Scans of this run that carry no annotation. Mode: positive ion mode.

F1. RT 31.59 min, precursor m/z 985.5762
mz 287.3133 abund 4
mz 608.3781 abund 10
mz 755.4468 abund 6
mz 801.4580 abund 7
mz 802.4703 abund 9
mz 868.5411 abund 5
mz 869.5615 abund 9
mz 870.5355 abund 6
mz 914.5294 abund 11
mz 915.5392 abund 13
mz 916.5580 abund 12
mz 917.5445 abund 7
mz 918.5437 abund 5
mz 985.5688 abund 100

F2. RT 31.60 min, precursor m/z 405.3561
mz 105.0637 abund 24
mz 124.0826 abund 24
mz 126.0395 abund 22
mz 153.1271 abund 24
mz 161.0887 abund 23
mz 245.2449 abund 25
mz 262.0830 abund 23
mz 263.2228 abund 29
mz 283.2703 abund 100
mz 284.2595 abund 34
mz 299.2533 abund 19
mz 347.3086 abund 23
mz 387.0157 abund 24
mz 403.3979 abund 44

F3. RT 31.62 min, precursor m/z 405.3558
mz 91.0485 abund 90
mz 95.0782 abund 72
mz 106.0738 abund 67
mz 107.0826 abund 88
mz 109.0976 abund 70
mz 117.0681 abund 65
mz 157.0264 abund 65
mz 269.2636 abund 73
mz 283.2575 abund 63
mz 284.2548 abund 100
mz 295.2221 abund 58
mz 363.3025 abund 58
mz 391.3382 abund 55
mz 403.4816 abund 58

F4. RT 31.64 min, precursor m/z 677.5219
mz 283.2520 abund 24
mz 306.2805 abund 22
mz 344.2464 abund 35
mz 447.3558 abund 100
mz 448.3621 abund 36
mz 465.3811 abund 22
mz 536.4508 abund 22
mz 546.4107 abund 27
mz 564.4273 abund 76
mz 565.4336 abund 24
mz 649.5306 abund 30
mz 661.4357 abund 22
mz 663.4923 abund 37
mz 675.4976 abund 43

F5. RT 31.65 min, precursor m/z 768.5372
mz 95.0785 abund 6
mz 111.1184 abund 7
mz 117.0889 abund 6
mz 133.0841 abund 21
mz 311.2929 abund 6
mz 339.3228 abund 12
mz 376.7878 abund 8
mz 383.3501 abund 11
mz 760.0242 abund 32
mz 760.5175 abund 27
mz 761.0256 abund 15
mz 761.5424 abund 6
mz 762.5004 abund 7
mz 768.5380 abund 100

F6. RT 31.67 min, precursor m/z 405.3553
mz 95.0748 abund 27
mz 97.1016 abund 33
mz 110.1029 abund 30
mz 124.0870 abund 33
mz 132.0771 abund 41
mz 233.9513 abund 35
mz 281.2342 abund 25
mz 283.2567 abund 100
mz 299.2448 abund 34
mz 301.3165 abund 31
mz 343.2965 abund 26
mz 373.2255 abund 27
mz 388.2402 abund 30
mz 403.4004 abund 30

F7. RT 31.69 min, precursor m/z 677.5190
mz 344.2520 abund 36
mz 413.2746 abund 14
mz 419.3547 abund 16
mz 447.3557 abund 100
mz 448.3580 abund 19
mz 465.3603 abund 18
mz 564.4290 abund 39
mz 565.4379 abund 17
mz 578.4471 abund 59
mz 579.4535 abund 26
mz 649.5215 abund 33
mz 663.5071 abund 26
mz 675.4990 abund 16
mz 677.5283 abund 36

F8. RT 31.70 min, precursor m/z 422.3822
mz 97.0970 abund 12
mz 103.0745 abund 10
mz 111.1120 abund 10
mz 117.0844 abund 6
mz 127.1445 abund 8
mz 133.0840 abund 14
mz 271.2634 abund 32
mz 285.2716 abund 21
mz 329.3006 abund 54
mz 330.3101 abund 7
mz 347.3150 abund 15
mz 387.3452 abund 6
mz 405.3582 abund 100
mz 406.3538 abund 17

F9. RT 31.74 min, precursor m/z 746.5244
mz 109.0992 abund 9
mz 117.0873 abund 10
mz 133.0844 abund 32
mz 295.6855 abund 10
mz 309.1862 abund 6
mz 339.3249 abund 13
mz 354.7820 abund 7
mz 376.8034 abund 7
mz 383.3474 abund 10
mz 612.8732 abund 7
mz 738.0105 abund 25
mz 738.5110 abund 24
mz 739.0107 abund 14
mz 746.5214 abund 100

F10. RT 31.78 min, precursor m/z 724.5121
mz 111.1136 abund 12
mz 117.0905 abund 10
mz 133.0859 abund 35
mz 295.6856 abund 12
mz 309.1884 abund 10
mz 339.3242 abund 16
mz 383.3480 abund 16
mz 590.8622 abund 11
mz 677.5126 abund 11
mz 678.5191 abund 10
mz 715.9923 abund 54
mz 716.4968 abund 34
mz 716.9984 abund 19
mz 724.5106 abund 100

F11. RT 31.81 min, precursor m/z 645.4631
mz 117.0896 abund 38
mz 133.0849 abund 100
mz 265.1630 abund 27
mz 309.1911 abund 32
mz 313.3066 abund 74
mz 341.7741 abund 24
mz 353.2175 abund 23
mz 357.3331 abund 52
mz 397.2378 abund 24
mz 516.3139 abund 15
mz 524.8229 abund 16
mz 636.9470 abund 44
mz 637.4505 abund 25
mz 645.4620 abund 50

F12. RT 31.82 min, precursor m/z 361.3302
mz 89.0531 abund 23
mz 95.0819 abund 14
mz 111.0771 abund 20
mz 126.0507 abund 15
mz 258.1764 abund 23
mz 275.2571 abund 29
mz 290.2492 abund 14
mz 304.2324 abund 14
mz 315.2796 abund 100
mz 315.3899 abund 17
mz 318.1231 abund 29
mz 343.2892 abund 18
mz 344.2650 abund 16
mz 347.3195 abund 37

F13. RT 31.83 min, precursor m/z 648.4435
mz 117.0877 abund 26
mz 133.0837 abund 100
mz 134.0867 abund 11
mz 265.1663 abund 15
mz 309.1897 abund 19
mz 313.3081 abund 47
mz 314.3120 abund 16
mz 353.2111 abund 16
mz 357.3319 abund 30
mz 636.9454 abund 14
mz 637.4486 abund 24
mz 645.4619 abund 11
mz 645.9622 abund 22
mz 648.4363 abund 12

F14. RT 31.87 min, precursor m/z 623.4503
mz 117.0889 abund 26
mz 133.0839 abund 99
mz 265.1653 abund 45
mz 309.1887 abund 37
mz 313.3069 abund 100
mz 314.3139 abund 28
mz 341.7766 abund 28
mz 353.2113 abund 37
mz 357.3320 abund 62
mz 363.7841 abund 21
mz 397.2392 abund 32
mz 502.8074 abund 21
mz 614.9341 abund 35
mz 623.4528 abund 23

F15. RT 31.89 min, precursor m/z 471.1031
mz 95.0914 abund 2
mz 107.0847 abund 2
mz 111.1125 abund 3
mz 112.1087 abund 2
mz 116.0485 abund 18
mz 128.1496 abund 2
mz 172.1153 abund 3
mz 270.0278 abund 6
mz 286.0340 abund 13
mz 291.2800 abund 2
mz 363.2489 abund 2
mz 395.1700 abund 4
mz 469.3665 abund 6
mz 471.1010 abund 100

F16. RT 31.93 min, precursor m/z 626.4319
mz 89.0547 abund 11
mz 117.0885 abund 34
mz 133.0843 abund 100
mz 134.0871 abund 11
mz 265.1629 abund 12
mz 309.1895 abund 18
mz 313.3070 abund 37
mz 314.3124 abund 14
mz 353.2167 abund 18
mz 357.3346 abund 24
mz 358.3390 abund 12
mz 503.3066 abund 12
mz 615.4327 abund 14
mz 623.9551 abund 10

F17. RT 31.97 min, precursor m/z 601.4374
mz 117.0901 abund 30
mz 133.0846 abund 100
mz 265.1649 abund 25
mz 309.1879 abund 28
mz 313.3071 abund 52
mz 314.3121 abund 12
mz 327.2062 abund 13
mz 353.2139 abund 29
mz 357.3331 abund 46
mz 397.2452 abund 13
mz 472.2950 abund 12
mz 547.3336 abund 15
mz 591.3610 abund 13
mz 592.9240 abund 13

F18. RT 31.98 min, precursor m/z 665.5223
mz 283.2554 abund 38
mz 311.2935 abund 39
mz 353.2190 abund 23
mz 367.3566 abund 23
mz 407.3621 abund 21
mz 421.3413 abund 89
mz 422.3612 abund 27
mz 439.3500 abund 74
mz 506.4254 abund 29
mz 552.4340 abund 100
mz 553.4201 abund 31
mz 637.5162 abund 26
mz 651.4844 abund 23
mz 665.5236 abund 42

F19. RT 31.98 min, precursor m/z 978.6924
mz 103.0353 abund 91
mz 113.0570 abund 4
mz 117.0914 abund 8
mz 259.1662 abund 4
mz 368.3966 abund 5
mz 408.2181 abund 4
mz 437.2819 abund 7
mz 439.3678 abund 5
mz 494.4968 abund 4
mz 572.3748 abund 5
mz 573.3719 abund 6
mz 797.0163 abund 5
mz 962.6401 abund 7
mz 978.6884 abund 100

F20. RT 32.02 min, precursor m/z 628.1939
mz 281.0514 abund 10
mz 285.0096 abund 18
mz 297.0803 abund 13
mz 299.0614 abund 32
mz 355.0685 abund 77
mz 356.0681 abund 27
mz 357.0652 abund 11
mz 359.0276 abund 8
mz 371.0992 abund 100
mz 372.1016 abund 33
mz 373.0938 abund 23
mz 429.0859 abund 18
mz 445.1163 abund 22
mz 446.1211 abund 8

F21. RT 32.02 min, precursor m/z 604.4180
mz 89.0545 abund 12
mz 117.0896 abund 33
mz 133.0835 abund 100
mz 134.0889 abund 11
mz 177.1080 abund 13
mz 265.1616 abund 14
mz 309.1893 abund 31
mz 313.3125 abund 47
mz 314.3082 abund 15
mz 327.2019 abund 14
mz 353.2191 abund 16
mz 357.3347 abund 24
mz 358.3380 abund 12
mz 593.4146 abund 15

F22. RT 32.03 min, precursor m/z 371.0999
mz 102.0860 abund 30
mz 111.0454 abund 21
mz 113.0501 abund 18
mz 268.9786 abund 20
mz 275.2539 abund 19
mz 284.9985 abund 18
mz 337.2328 abund 18
mz 354.2806 abund 20
mz 355.3594 abund 19
mz 356.2300 abund 27
mz 358.2473 abund 19
mz 368.4306 abund 28
mz 369.2870 abund 81
mz 369.4030 abund 100

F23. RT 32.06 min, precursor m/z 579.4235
mz 89.0549 abund 12
mz 97.0953 abund 12
mz 117.0899 abund 38
mz 133.0858 abund 100
mz 177.1115 abund 11
mz 265.1658 abund 32
mz 283.1704 abund 17
mz 309.1876 abund 32
mz 313.3070 abund 49
mz 353.2141 abund 26
mz 357.3304 abund 36
mz 397.2443 abund 23
mz 441.2718 abund 15
mz 547.3268 abund 17

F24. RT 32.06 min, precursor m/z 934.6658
mz 97.1086 abund 14
mz 103.0344 abund 100
mz 115.0723 abund 14
mz 117.0807 abund 15
mz 120.0845 abund 20
mz 136.0782 abund 14
mz 309.2781 abund 14
mz 316.2579 abund 16
mz 343.1483 abund 13
mz 448.8075 abund 21
mz 477.4029 abund 14
mz 487.3940 abund 19
mz 498.3407 abund 20
mz 606.4825 abund 15

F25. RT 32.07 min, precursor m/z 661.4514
mz 95.0809 abund 18
mz 97.0956 abund 17
mz 109.0992 abund 22
mz 111.1114 abund 25
mz 117.0884 abund 29
mz 133.0846 abund 100
mz 265.1625 abund 18
mz 309.1935 abund 14
mz 339.3232 abund 26
mz 353.2161 abund 15
mz 383.3540 abund 25
mz 650.4549 abund 26
mz 658.9828 abund 24
mz 659.4722 abund 20

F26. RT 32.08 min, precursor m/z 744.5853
mz 117.0855 abund 2
mz 133.0810 abund 2
mz 262.2438 abund 2
mz 309.1972 abund 2
mz 310.2702 abund 1
mz 353.2461 abund 1
mz 579.4350 abund 2
mz 724.5727 abund 3
mz 727.5828 abund 1
mz 728.5778 abund 1
mz 737.4935 abund 1
mz 741.5176 abund 1
mz 742.5427 abund 1
mz 744.5769 abund 100

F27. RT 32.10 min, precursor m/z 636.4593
mz 97.0979 abund 22
mz 109.1054 abund 22
mz 111.1148 abund 37
mz 117.0885 abund 55
mz 133.0842 abund 100
mz 265.1596 abund 32
mz 309.1884 abund 29
mz 339.3195 abund 48
mz 383.3482 abund 32
mz 397.2425 abund 24
mz 494.2965 abund 21
mz 502.8025 abund 21
mz 627.9420 abund 26
mz 628.4424 abund 28

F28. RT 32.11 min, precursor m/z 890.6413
mz 103.0337 abund 100
mz 104.0347 abund 44
mz 297.1856 abund 44
mz 343.2012 abund 32
mz 349.7720 abund 48
mz 364.7645 abund 51
mz 440.2451 abund 37
mz 641.6218 abund 33
mz 663.5933 abund 42
mz 668.3442 abund 34
mz 736.5300 abund 32
mz 875.6443 abund 74
mz 876.6179 abund 32
mz 877.5621 abund 34

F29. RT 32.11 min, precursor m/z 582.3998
mz 117.0886 abund 28
mz 133.0836 abund 100
mz 283.1704 abund 17
mz 309.1858 abund 26
mz 313.3076 abund 50
mz 314.3021 abund 20
mz 353.2204 abund 14
mz 357.3339 abund 34
mz 358.3382 abund 15
mz 371.2301 abund 17
mz 421.2324 abund 16
mz 441.2799 abund 16
mz 547.3264 abund 15
mz 569.3066 abund 15

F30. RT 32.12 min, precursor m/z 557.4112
mz 117.0900 abund 23
mz 133.0829 abund 86
mz 265.1639 abund 16
mz 283.2483 abund 17
mz 309.1900 abund 33
mz 311.2840 abund 14
mz 313.3066 abund 85
mz 314.3181 abund 14
mz 353.2243 abund 17
mz 357.3363 abund 40
mz 371.2227 abund 15
mz 428.2595 abund 35
mz 554.5500 abund 100
mz 555.5526 abund 92

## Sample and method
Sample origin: Bacteria (unidentified marine isolate)
Mass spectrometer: micrOTOF-Q II
Preparation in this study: Cultures in A1 liquid medium extracted with ethyl acetate; reverse phase C18 LC-MS on micrOTOF-Q II, electrospray positive mode.
This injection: extract: ethyl acetate; insecticidal activity class: C; method: C18 reverse phase, ESI positive, micrOTOF-Q II; material: bacterial culture extract; medium: A1 liquid medium
Dataset: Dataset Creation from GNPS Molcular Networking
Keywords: Marine, Bacteria
MassIVE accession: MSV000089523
